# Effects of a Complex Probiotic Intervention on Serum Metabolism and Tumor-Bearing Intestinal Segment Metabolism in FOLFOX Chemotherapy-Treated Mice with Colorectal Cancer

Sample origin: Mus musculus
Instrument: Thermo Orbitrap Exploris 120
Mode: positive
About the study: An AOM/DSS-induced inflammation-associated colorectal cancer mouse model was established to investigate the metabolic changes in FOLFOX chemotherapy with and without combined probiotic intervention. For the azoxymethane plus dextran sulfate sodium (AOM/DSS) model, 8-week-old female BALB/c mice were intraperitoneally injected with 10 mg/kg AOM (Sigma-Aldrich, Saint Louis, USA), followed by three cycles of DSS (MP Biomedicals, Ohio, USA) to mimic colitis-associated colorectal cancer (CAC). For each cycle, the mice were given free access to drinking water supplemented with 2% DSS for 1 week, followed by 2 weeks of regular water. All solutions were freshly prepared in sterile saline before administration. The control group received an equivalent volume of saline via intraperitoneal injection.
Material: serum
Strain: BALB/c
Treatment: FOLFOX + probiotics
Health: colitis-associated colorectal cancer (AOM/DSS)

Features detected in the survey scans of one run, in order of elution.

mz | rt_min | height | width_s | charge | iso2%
175.119 | 3.82 | 1.3e6 | 20 | 1 | -
185.032 | 3.82 | 1.0e6 | 8 | 1 | 7
216.063 | 3.82 | 8.5e5 | 3 | - | -
106.050 | 3.82 | 5.5e5 | 14 | - | -
151.048 | 3.82 | 3.9e5 | 8 | - | -
152.032 | 3.82 | 3.6e5 | 8 | - | -
238.045 | 3.82 | 3.3e5 | 3 | - | -
172.083 | 3.82 | 3.2e5 | 3 | - | -
260.027 | 3.82 | 2.5e5 | 3 | - | -
224.103 | 3.82 | 2.1e5 | 2 | - | -
375.099 | 3.82 | 2.0e5 | 12 | - | -
147.070 | 3.82 | 1.7e5 | 7 | - | -
347.110 | 3.82 | 1.5e5 | 3 | - | -
198.053 | 3.82 | 1.2e5 | 3 | - | -
130.044 | 3.82 | 9.5e4 | 4 | - | -
167.022 | 3.82 | 9.4e4 | 8 | - | -
130.055 | 3.82 | 9.2e4 | 7 | - | -
159.088 | 3.82 | 9.0e4 | 19 | - | -
114.077 | 3.82 | 7.4e4 | 19 | - | -
177.025 | 3.82 | 6.9e4 | 16 | - | -
308.133 | 3.82 | 6.1e4 | 4 | - | -
165.066 | 3.82 | 5.3e4 | 21 | - | -
211.144 | 3.82 | 5.0e4 | 7 | - | -
234.134 | 3.83 | 2.3e5 | 2 | - | -
302.207 | 3.83 | 1.5e5 | 3 | - | -
141.077 | 3.83 | 1.4e5 | 19 | - | -
137.107 | 3.83 | 1.2e5 | 37 | - | -
365.105 | 3.83 | 9.8e4 | 5 | - | -
171.089 | 3.83 | 6.9e4 | 24 | - | -
140.057 | 3.83 | 5.8e4 | 5 | - | -
348.202 | 3.84 | 7.3e5 | 3 | - | -
359.125 | 3.84 | 5.5e5 | 17 | - | -
430.162 | 3.84 | 2.5e5 | 12 | 1 | -
304.139 | 3.84 | 2.3e5 | 3 | - | -
402.098 | 3.84 | 1.0e5 | 14 | - | -
196.119 | 3.84 | 9.3e4 | 3 | - | -
459.288 | 3.84 | 9.1e4 | 5 | 2 | -
255.065 | 3.84 | 8.5e4 | 3 | - | -
276.018 | 3.84 | 7.1e4 | 8 | - | -
289.071 | 3.84 | 7.0e4 | 19 | - | -
310.235 | 3.84 | 6.6e4 | 18 | - | -
330.098 | 3.84 | 6.0e4 | 8 | - | -
496.421 | 3.84 | 5.4e4 | 32 | - | -
276.192 | 3.86 | 4.7e5 | 4 | - | -
85.027 | 3.86 | 3.8e5 | 3 | - | -
288.088 | 3.86 | 1.5e5 | 19 | - | -
320.134 | 3.86 | 1.5e5 | 3 | - | -
429.211 | 3.86 | 1.2e5 | 19 | - | -
265.116 | 3.86 | 9.1e4 | 19 | - | -
446.136 | 3.86 | 8.8e4 | 11 | - | -
506.278 | 3.86 | 7.6e4 | 46 | - | -
457.161 | 3.86 | 7.0e4 | 9 | - | -
315.087 | 3.86 | 6.3e4 | 18 | - | -
628.499 | 3.86 | 6.3e4 | 28 | - | -
310.154 | 3.86 | 6.3e4 | 8 | - | -
317.192 | 3.86 | 6.3e4 | 3 | - | -
584.474 | 3.86 | 6.1e4 | 15 | - | -
369.213 | 3.86 | 6.0e4 | 6 | - | -
208.181 | 3.86 | 5.9e4 | 92 | - | -
318.067 | 3.86 | 5.9e4 | 5 | - | -
234.918 | 3.86 | 5.5e4 | 18 | - | -
238.192 | 3.86 | 5.5e4 | 18 | - | -
274.910 | 3.86 | 5.2e4 | 15 | - | -
198.085 | 3.87 | 4.3e5 | 8 | - | -
707.420 | 3.87 | 3.9e5 | 7 | 1 | 10
383.204 | 3.87 | 2.9e5 | 5 | 1 | -
203.139 | 3.87 | 1.6e5 | 4 | - | -
376.196 | 3.87 | 7.2e4 | 9 | - | -
154.074 | 3.88 | 2.8e6 | 5 | - | -
148.061 | 3.88 | 2.2e6 | 5 | 1 | -
357.213 | 3.88 | 6.4e5 | 5 | 1 | -
176.103 | 3.88 | 5.5e5 | 11 | 1 | -
136.064 | 3.88 | 3.9e5 | 6 | - | -
418.193 | 3.88 | 3.2e5 | 2 | - | -
159.076 | 3.88 | 2.1e5 | 10 | - | -
220.020 | 3.88 | 1.5e5 | 7 | - | -
157.061 | 3.88 | 1.3e5 | 5 | - | -
198.038 | 3.88 | 1.3e5 | 5 | - | -
214.059 | 3.88 | 1.2e5 | 7 | - | -
192.024 | 3.88 | 1.1e5 | 4 | - | -
388.071 | 3.88 | 1.0e5 | 6 | - | -
107.065 | 3.88 | 1.0e5 | 4 | - | -
366.089 | 3.88 | 8.9e4 | 4 | - | -
382.057 | 3.88 | 8.7e4 | 4 | - | -
360.076 | 3.88 | 7.6e4 | 4 | - | -
155.043 | 3.88 | 7.5e4 | 11 | - | -
250.111 | 3.90 | 2.6e5 | 2 | - | -
231.134 | 3.90 | 1.9e5 | 2 | - | -
89.055 | 3.90 | 1.7e5 | 5 | - | -
214.006 | 3.90 | 1.4e5 | 6 | - | -
91.050 | 3.90 | 8.9e4 | 20 | - | -
153.071 | 3.90 | 7.2e4 | 4 | - | -
309.129 | 3.90 | 6.8e4 | 6 | - | -
304.175 | 3.91 | 3.2e5 | 3 | - | -
312.117 | 3.91 | 5.5e4 | 5 | - | -
176.067 | 3.92 | 2.3e5 | 3 | - | -
156.102 | 3.92 | 1.4e5 | 4 | - | -
343.161 | 3.92 | 8.8e4 | 3 | - | -
112.062 | 3.92 | 5.2e4 | 47 | - | -
320.134 | 3.94 | 2.7e5 | 4 | - | -
264.061 | 3.95 | 2.4e6 | 3 | - | -
184.073 | 3.95 | 4.4e5 | 3 | - | -
256.094 | 3.95 | 3.2e5 | 5 | 1 | -
272.172 | 3.95 | 2.0e5 | 4 | - | -
278.076 | 3.95 | 1.9e5 | 4 | - | -
220.118 | 3.95 | 1.2e5 | 4 | - | -
120.081 | 3.95 | 9.1e4 | 21 | - | -
172.072 | 3.95 | 9.0e4 | 2 | - | -
294.051 | 3.95 | 5.7e4 | 4 | - | -
222.080 | 3.96 | 1.0e6 | 2 | - | -
129.102 | 3.96 | 3.8e5 | 6 | - | -
260.172 | 3.96 | 8.5e4 | 5 | - | -
219.098 | 3.98 | 1.1e5 | 5 | - | -
97.051 | 3.98 | 8.0e4 | 18 | - | -
185.129 | 3.98 | 8.0e4 | 5 | - | -
157.083 | 3.99 | 8.3e5 | 19 | - | -
162.076 | 3.99 | 2.4e5 | 8 | - | -
468.293 | 4.01 | 2.8e5 | 5 | 1 | -
263.112 | 4.01 | 2.2e5 | 3 | - | -
338.145 | 4.01 | 1.9e5 | 6 | - | -
144.928 | 4.01 | 1.4e5 | 18 | - | -
270.109 | 4.01 | 1.3e5 | 9 | - | -
197.140 | 4.01 | 1.2e5 | 18 | - | -
107.967 | 4.01 | 1.0e5 | 19 | - | -
212.103 | 4.01 | 9.5e4 | 3 | - | -
242.127 | 4.01 | 7.1e4 | 3 | - | -
227.103 | 4.01 | 7.1e4 | 4 | - | -
189.160 | 4.01 | 5.6e4 | 19 | - | -
350.181 | 4.02 | 2.1e6 | 3 | - | -
213.124 | 4.02 | 7.7e5 | 7 | 1 | -
252.098 | 4.02 | 2.0e5 | 11 | - | -
245.113 | 4.02 | 2.0e5 | 3 | - | -
121.069 | 4.02 | 1.6e5 | 4 | - | -
285.094 | 4.02 | 9.1e4 | 3 | - | -
314.124 | 4.03 | 5.6e5 | 5 | 1 | -
286.140 | 4.03 | 4.5e5 | 4 | 1 | -
281.048 | 4.03 | 1.5e5 | 19 | - | -
262.982 | 4.03 | 6.1e4 | 19 | - | -
246.156 | 4.05 | 4.9e5 | 5 | 1 | -
271.092 | 4.05 | 7.4e4 | 10 | - | -
266.106 | 4.05 | 5.3e4 | 6 | - | -
227.114 | 4.06 | 9.1e5 | 4 | 1 | -
395.125 | 4.06 | 1.7e5 | 3 | - | -
249.096 | 4.06 | 1.6e5 | 3 | - | -
232.129 | 4.06 | 1.4e5 | 3 | - | -
210.088 | 4.06 | 9.2e4 | 3 | - | -
252.157 | 4.06 | 6.9e4 | 19 | - | -
122.081 | 4.08 | 5.6e5 | 16 | - | -
289.126 | 4.08 | 2.9e5 | 19 | - | -
245.125 | 4.08 | 1.6e5 | 4 | - | -
360.129 | 4.08 | 1.5e5 | 5 | - | -
301.141 | 4.08 | 1.2e5 | 19 | - | -
266.173 | 4.08 | 1.2e5 | 19 | - | -
316.188 | 4.08 | 7.1e4 | 18 | - | -
253.203 | 4.08 | 6.1e4 | 9 | - | -
255.145 | 4.09 | 1.0e5 | 3 | - | -
224.103 | 4.09 | 9.6e4 | 3 | - | -
157.072 | 4.09 | 6.3e4 | 8 | - | -
156.077 | 4.10 | 1.4e6 | 9 | - | -
231.098 | 4.10 | 1.7e5 | 7 | - | -
205.082 | 4.12 | 7.5e5 | 6 | - | -
249.108 | 4.12 | 1.6e5 | 10 | - | -
188.055 | 4.12 | 8.4e4 | 5 | - | -
295.095 | 4.12 | 5.3e4 | 5 | - | -
144.982 | 4.13 | 5.6e5 | 72 | 1 | 45
276.196 | 4.13 | 5.1e5 | 6 | 1 | -
133.061 | 4.13 | 4.6e5 | 7 | - | -
137.983 | 4.13 | 4.2e5 | 2 | - | -
158.913 | 4.13 | 1.9e5 | 5 | - | -
134.045 | 4.13 | 1.9e5 | 5 | - | -
220.916 | 4.13 | 1.7e5 | 4 | - | -
277.180 | 4.13 | 1.0e5 | 3 | - | -
218.975 | 4.13 | 9.4e4 | 4 | - | -
240.906 | 4.13 | 9.1e4 | 5 | - | -
290.135 | 4.13 | 8.4e4 | 7 | - | -
88.039 | 4.13 | 7.7e4 | 14 | - | -
340.865 | 4.13 | 7.7e4 | 5 | - | -
212.165 | 4.13 | 7.4e4 | 92 | - | -
100.039 | 4.13 | 5.3e4 | 19 | - | -
230.175 | 4.13 | 5.2e4 | 102 | - | -
136.064 | 4.13 | 5.1e4 | 5 | - | -
142.939 | 4.14 | 7.2e5 | 7 | - | -
310.176 | 4.14 | 6.0e5 | 5 | 1 | -
87.055 | 4.14 | 1.3e5 | 48 | - | -
234.185 | 4.14 | 7.8e4 | 5 | - | -
128.071 | 4.15 | 1.3e6 | 33 | 1 | -
262.888 | 4.15 | 5.6e5 | 6 | - | -
333.140 | 4.15 | 5.1e5 | 3 | - | -
278.862 | 4.15 | 3.0e5 | 5 | - | -
144.066 | 4.15 | 2.7e5 | 46 | - | -
288.253 | 4.15 | 2.5e5 | 6 | 1 | -
398.812 | 4.15 | 2.5e5 | 5 | - | -
293.098 | 4.15 | 1.5e5 | 4 | - | -
226.180 | 4.15 | 1.4e5 | 93 | - | -
242.079 | 4.15 | 1.2e5 | 6 | - | -
407.229 | 4.15 | 7.5e4 | 49 | - | -
414.786 | 4.15 | 7.0e4 | 5 | - | -
294.836 | 4.15 | 6.2e4 | 5 | - | -
312.155 | 4.15 | 5.4e4 | 5 | - | -
258.110 | 4.17 | 1.9e6 | 7 | 1 | -
